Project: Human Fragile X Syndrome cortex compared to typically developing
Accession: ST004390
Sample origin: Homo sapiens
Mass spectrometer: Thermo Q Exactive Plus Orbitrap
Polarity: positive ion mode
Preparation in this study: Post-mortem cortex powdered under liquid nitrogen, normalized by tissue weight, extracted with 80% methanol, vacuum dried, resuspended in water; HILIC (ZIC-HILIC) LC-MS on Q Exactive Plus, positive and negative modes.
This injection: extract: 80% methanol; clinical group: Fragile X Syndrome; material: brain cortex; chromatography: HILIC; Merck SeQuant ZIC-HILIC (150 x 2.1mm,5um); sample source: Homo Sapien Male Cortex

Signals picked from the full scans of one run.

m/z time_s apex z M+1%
127.039 618 2.0e5 - -
225.016 618 1.0e5 - -
118.065 618 9.5e4 - -
104.142 620 2.3e5 - -
352.117 620 2.0e5 - -
207.005 620 1.1e5 - -
632.173 621 2.3e5 - -
298.052 621 2.2e5 - -
269.076 621 2.1e5 - -
122.071 621 2.1e5 - -
150.027 621 1.2e5 - -
130.123 621 9.8e4 - -
214.099 621 8.9e4 - -
287.087 623 4.9e5 - -
242.642 623 3.6e5 2 24
375.114 623 1.4e5 - -
417.377 623 1.0e5 - -
101.060 623 1.0e5 - -
449.077 624 4.6e5 - -
158.045 624 2.6e5 - -
241.082 624 1.7e5 - -
130.086 624 1.5e5 - -
237.164 624 1.3e5 - -
163.054 624 9.7e4 - -
465.051 624 8.7e4 - -
114.111 626 1.4e5 - -
621.068 626 1.1e5 - -
370.073 626 8.2e4 - -
111.044 626 8.1e4 - -
144.982 627 4.0e5 - -
190.107 627 1.3e5 - -
712.294 627 1.2e5 - -
828.087 627 1.2e5 3 114
299.085 628 1.1e5 - -
711.863 628 1.1e5 - -
664.741 628 1.0e5 - -
298.187 630 3.6e5 - -
828.255 630 1.8e5 3 114
712.006 630 1.3e5 - -
280.162 630 9.3e4 - -
395.123 630 8.9e4 - -
144.138 630 8.5e4 - -
291.082 631 1.4e5 - -
243.026 631 1.4e5 - -
98.097 631 1.1e5 - -
290.146 631 9.6e4 - -
172.108 631 9.6e4 - -
114.128 631 6.2e4 - -
84.012 631 6.1e4 - -
147.065 631 6.0e4 - -
144.066 633 2.1e5 - -
388.342 633 1.3e5 - -
244.081 633 1.0e5 - -
352.135 633 8.5e4 - -
213.160 633 7.2e4 - -
117.102 633 7.2e4 - -
679.209 633 7.0e4 - -
107.071 633 6.8e4 - -
142.948 634 1.6e5 - -
284.074 634 1.1e5 - -
122.027 634 1.0e5 - -
204.147 634 9.5e4 - -
313.064 634 8.0e4 - -
304.161 636 1.6e5 - -
188.176 636 1.3e5 - -
323.145 636 1.1e5 - -
161.096 636 5.5e4 - -
194.085 637 1.9e5 - -
432.368 637 7.3e4 - -
300.192 637 6.6e4 - -
777.696 637 5.3e4 - -
215.154 639 5.1e5 - -
182.165 639 8.8e4 - -
94.066 639 5.7e4 - -
143.154 639 5.6e4 - -
355.019 640 7.3e4 - -
130.602 642 8.4e4 - -
330.073 642 8.3e4 - -
159.149 642 6.3e4 - -
283.019 643 2.4e5 - -
172.116 643 7.8e4 - -
241.155 644 6.8e4 - -
241.180 644 6.1e4 - -
142.086 644 5.6e4 - -
134.118 646 1.7e5 - -
125.038 646 8.9e4 - -
777.585 646 8.4e4 - -
158.165 646 7.5e4 - -
657.121 646 4.8e4 - -
308.081 646 4.8e4 - -
260.197 647 5.0e5 1 14
122.089 647 3.8e5 - -
635.142 647 3.3e5 1 24
146.165 647 2.2e5 - -
232.165 647 2.0e5 - -
238.038 647 1.8e5 - -
225.131 647 1.4e5 - -
125.071 647 5.9e4 - -
83.015 647 5.3e4 - -
203.223 649 3.2e5 - -
712.150 649 1.5e5 - -
152.071 649 7.2e4 - -
169.097 649 5.6e4 - -
129.102 650 1.4e5 - -
102.128 650 1.3e5 - -
129.139 650 1.1e5 - -
210.197 650 6.7e4 - -
76.076 652 2.9e5 - -
259.092 652 1.1e5 - -
248.076 652 1.0e5 - -
279.101 652 6.6e4 - -
164.930 652 5.8e4 - -
271.143 652 5.5e4 - -
142.123 652 4.5e4 - -
213.094 652 4.1e4 - -
285.069 653 1.5e5 - -
184.181 653 1.3e5 - -
124.059 653 1.1e5 - -
183.186 653 7.9e4 - -
132.089 653 7.8e4 - -
156.158 653 7.6e4 - -
284.961 653 6.7e4 - -
112.095 653 6.7e4 - -
263.087 655 4.5e5 - -
188.116 655 1.3e5 - -
375.223 655 1.2e5 - -
250.051 655 1.0e5 - -
115.087 655 6.3e4 - -
128.954 655 6.0e4 - -
74.098 655 5.4e4 - -
271.053 656 1.6e5 - -
120.089 656 7.2e4 - -
245.077 656 6.9e4 - -
369.224 656 6.8e4 - -
220.925 656 6.6e4 - -
95.086 656 5.9e4 - -
556.137 656 5.9e4 - -
161.980 656 5.5e4 - -
179.991 656 5.2e4 - -
249.072 658 3.8e5 - -
80.050 658 7.4e4 - -
159.157 658 6.1e4 - -
316.284 658 5.9e4 - -
171.138 659 7.0e4 - -
219.170 661 1.3e5 - -
172.169 661 7.4e4 - -
120.066 661 4.8e4 - -
136.084 661 4.7e4 - -
141.091 661 4.3e4 - -
277.199 662 5.3e4 - -
140.126 662 5.2e4 - -
100.025 662 5.2e4 - -
152.057 663 1.1e5 - -
205.086 663 8.7e4 - -
150.058 663 6.6e4 - -
840.304 663 5.8e4 - -
144.102 663 4.9e4 - -
156.102 663 4.8e4 - -
284.197 665 1.7e5 - -
466.014 665 1.3e5 - -
883.734 666 1.1e5 - -
714.643 666 8.0e4 - -
118.123 666 6.4e4 - -
840.349 668 1.3e5 - -
933.055 668 1.0e5 - -
341.003 668 8.3e4 - -
125.107 668 6.0e4 - -
193.134 668 5.5e4 - -
840.650 669 1.8e5 - -
989.173 669 1.3e5 - -
295.059 669 9.6e4 - -
989.644 669 8.0e4 - -
178.035 669 6.9e4 - -
884.735 671 4.2e5 - -
988.996 671 3.5e5 - -
142.939 671 1.6e5 - -
935.108 671 1.2e5 - -
933.220 671 1.2e5 - -
988.230 671 1.0e5 - -
164.128 671 9.8e4 - -
324.217 671 7.5e4 - -
373.322 671 6.8e4 - -
714.892 671 5.9e4 - -
884.525 672 3.5e5 - -
627.201 672 2.3e5 1 27
215.016 672 2.1e5 - -
934.220 672 1.7e5 - -
988.466 674 6.4e5 - -
884.787 674 4.1e5 1 21
884.840 674 3.0e5 - -
989.055 674 2.1e5 - -
885.052 674 1.3e5 - -
985.699 674 9.6e4 - -
885.942 674 7.8e4 - -
83.086 674 5.4e4 - -
988.349 675 5.1e5 - -
988.878 675 4.3e5 - -
934.053 675 4.1e5 1 43
933.496 675 3.6e5 2 147
988.289 675 2.6e5 - -
464.081 675 1.8e5 - -
988.173 675 1.5e5 - -
932.997 675 1.4e5 - -
987.642 675 1.3e5 - -
202.997 675 1.3e5 - -
934.830 675 1.3e5 - -
934.277 675 1.2e5 - -
990.583 675 9.9e4 - -
885.103 675 9.4e4 - -
932.551 675 9.2e4 - -
931.275 675 9.1e4 - -
988.407 677 4.9e5 - -
884.893 677 3.8e5 - -
840.399 677 1.5e5 - -
936.218 677 7.0e4 - -
198.943 677 6.0e4 - -
934.109 678 3.5e5 - -
884.946 678 2.2e5 - -
884.418 678 2.2e5 - -
840.549 678 1.8e5 - -
884.998 678 1.7e5 - -
987.464 678 1.5e5 - -
883.628 678 1.3e5 - -
883.785 678 1.1e5 - -
990.053 678 1.1e5 - -
840.749 678 1.0e5 - -
935.937 678 9.5e4 - -
884.682 680 5.7e5 1 14
884.577 680 4.9e5 - -
884.630 680 4.1e5 - -
934.163 680 2.9e5 - -
884.471 680 2.6e5 - -
987.760 680 2.4e5 - -
987.582 680 2.1e5 - -
840.600 680 1.9e5 - -
932.664 680 1.7e5 - -
987.525 680 1.6e5 - -
932.717 680 1.5e5 - -
936.109 680 1.2e5 - -
933.385 680 1.0e5 - -
990.170 680 8.4e4 - -
164.921 680 8.2e4 - -
286.958 680 6.8e4 - -
989.350 680 6.5e4 - -
883.576 680 5.8e4 - -
933.942 681 6.3e5 - -
988.937 681 5.1e5 - -
840.499 681 2.2e5 - -
840.449 681 1.8e5 - -
800.477 681 1.4e5 - -
932.773 681 1.4e5 3 97
606.084 681 1.3e5 - -
985.876 681 8.6e4 - -
932.831 682 1.9e5 - -
989.113 682 1.8e5 - -
95.061 682 1.4e5 - -
714.809 682 1.3e5 - -
885.838 682 9.4e4 - -
298.187 682 6.4e4 - -
150.058 682 5.1e4 - -
185.111 684 6.0e5 - -
933.552 684 4.2e5 - -
932.886 684 2.3e5 - -
112.087 684 1.7e5 - -
840.699 684 1.5e5 - -
932.607 685 1.1e5 3 127
800.569 685 1.1e5 - -
250.051 687 1.0e5 - -
191.139 688 1.1e5 - -
112.112 688 1.1e5 - -
218.150 690 5.6e5 - -
814.226 690 2.6e5 - -
690.919 691 1.7e5 - -
651.698 693 6.2e5 - -
115.087 693 5.6e5 - -
786.254 693 3.5e5 - -
712.512 693 2.4e5 1 52
712.043 693 1.9e5 - -
712.606 694 6.4e5 - -
691.102 694 5.6e5 - -
735.592 694 4.9e5 - -
691.073 694 4.9e5 - -
735.753 694 4.6e5 - -
735.528 694 4.2e5 - -
651.583 694 4.0e5 - -
712.793 694 3.9e5 - -
760.011 694 3.7e5 - -
760.146 694 3.4e5 - -
759.978 694 3.3e5 - -
949.887 694 3.0e5 - -
814.333 694 2.9e5 - -
712.449 694 2.6e5 - -
670.363 694 2.3e5 - -
912.091 694 2.0e5 - -
689.103 694 1.7e5 - -
735.821 694 1.4e5 - -
691.224 696 6.0e5 - -
712.575 696 4.1e5 - -
760.178 696 4.1e5 - -
690.951 696 4.0e5 3 102
949.845 696 3.6e5 - -
633.595 696 3.6e5 - -
911.972 696 2.9e5 - -
911.890 696 2.8e5 - -
814.263 696 2.4e5 - -
991.051 696 2.4e5 - -
651.240 696 2.4e5 - -
814.406 696 2.1e5 - -
651.983 696 1.9e5 - -
670.276 696 1.8e5 - -
950.010 696 1.4e5 - -
669.128 696 1.4e5 - -
760.045 697 5.9e5 - -
670.894 697 5.3e5 - -
690.982 697 5.3e5 - -
814.370 697 4.8e5 - -
670.865 697 4.8e5 - -
735.690 697 4.5e5 - -
735.495 697 4.0e5 - -
912.052 697 3.8e5 - -
760.113 697 3.7e5 - -
651.783 697 3.5e5 - -
786.324 697 3.5e5 - -
844.494 697 3.3e5 - -
844.456 697 3.3e5 - -
651.612 697 3.1e5 - -
651.496 697 3.1e5 - -
691.315 697 2.9e5 - -
633.567 697 2.5e5 - -
735.785 697 2.5e5 - -
633.818 697 2.4e5 - -
673.246 697 2.4e5 - -
690.738 697 2.3e5 1 59
673.217 697 1.9e5 - -
690.647 697 1.8e5 - -
712.073 697 1.6e5 - -
691.012 698 6.2e5 - -
670.954 698 5.8e5 - -
691.043 698 4.7e5 - -
814.440 698 4.4e5 - -
651.755 698 4.1e5 - -
735.560 698 4.0e5 - -
670.631 698 3.3e5 - -
876.896 698 3.0e5 - -
786.426 698 2.9e5 - -
690.525 698 2.8e5 - -
673.040 698 2.6e5 - -
844.382 698 2.5e5 - -
715.136 698 2.2e5 - -
814.514 698 2.2e5 - -
949.718 698 2.1e5 - -
690.678 698 1.6e5 - -
690.438 698 1.6e5 - -
117.074 698 1.1e5 - -
670.747 700 6.5e5 - -
712.667 700 6.2e5 - -
670.806 700 6.1e5 - -
735.625 700 6.1e5 - -
735.657 700 5.7e5 - -
651.640 700 5.2e5 - -
814.297 700 4.8e5 - -
712.542 700 4.6e5 - -
712.761 700 4.2e5 - -
876.858 700 3.3e5 - -
691.254 700 2.7e5 - -
786.392 700 2.6e5 - -
876.780 700 2.5e5 - -
786.116 700 2.4e5 - -
633.734 700 2.4e5 - -
760.312 700 2.3e5 - -
911.770 700 2.3e5 - -
633.427 700 2.1e5 3 124
991.186 700 1.9e5 - -
691.558 700 1.0e5 - -
691.133 701 6.6e5 - -
691.163 701 6.4e5 - -
670.924 701 5.1e5 - -
651.669 701 4.9e5 - -
651.726 701 4.8e5 - -
760.078 701 4.5e5 - -
651.555 701 4.3e5 - -
670.717 701 3.6e5 - -
670.659 701 3.5e5 - -
693.556 701 3.3e5 - -
673.157 701 2.6e5 - -
759.947 701 2.6e5 3 145
844.419 701 2.4e5 - -
670.483 701 2.1e5 2 118
651.812 703 4.7e5 - -
712.731 703 3.7e5 - -
735.722 703 3.6e5 - -
633.622 703 3.2e5 - -
760.212 703 2.5e5 - -
203.007 703 1.5e5 - -
786.151 703 1.5e5 - -
712.636 704 6.6e5 - -
786.217 704 3.7e5 - -
760.245 704 2.7e5 - -
735.430 704 2.5e5 - -
671.041 704 1.8e5 - -
